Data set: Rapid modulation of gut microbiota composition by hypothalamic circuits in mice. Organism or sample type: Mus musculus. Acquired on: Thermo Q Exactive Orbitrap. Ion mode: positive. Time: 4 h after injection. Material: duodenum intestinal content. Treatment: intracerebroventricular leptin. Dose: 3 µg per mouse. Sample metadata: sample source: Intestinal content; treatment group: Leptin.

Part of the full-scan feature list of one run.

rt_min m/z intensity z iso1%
5.28 277.1544 3.6e5 - -
5.28 85.0258 2.2e5 1 14
5.28 106.0840 1.6e5 - -
5.28 412.3057 1.4e5 - -
5.28 438.3207 1.3e5 - -
5.28 210.1236 1.1e5 - -
5.28 163.1229 1.1e5 - -
5.28 410.3271 9.0e4 - -
5.28 85.0242 8.2e4 - -
5.28 272.2945 8.0e4 - -
5.28 175.0713 7.1e4 - -
5.28 164.1070 7.0e4 - -
5.28 69.0682 4.2e4 - -
5.28 83.0742 3.6e4 - -
5.34 104.1070 7.0e5 - -
5.34 410.2897 4.8e5 1 24
5.34 196.1696 4.7e5 1 13
5.34 420.3104 4.1e5 1 27
5.34 384.3113 2.5e5 1 22
5.34 100.0840 1.7e5 - -
5.34 284.2946 1.3e5 - -
5.34 298.3103 8.8e4 - -
5.34 239.1178 6.6e4 - -
5.34 253.0928 4.2e4 - -
5.34 83.0848 2.6e4 - -
5.39 124.1121 7.1e5 1 8
5.39 266.1745 6.8e4 - -
5.39 69.0692 3.7e4 - -
5.45 200.1644 6.7e5 1 12
5.45 85.0276 5.0e5 - -
5.45 120.0808 2.8e5 - -
5.45 156.0589 2.2e5 - -
5.45 149.1072 4.7e4 - -
5.45 165.1023 4.4e4 - -
5.45 520.3316 3.6e4 - -
5.45 144.0808 2.8e4 - -
5.50 132.1019 1.4e6 - -
5.50 470.3472 5.8e5 1 26
5.50 60.0447 4.6e5 - -
5.50 392.2792 4.3e5 1 23
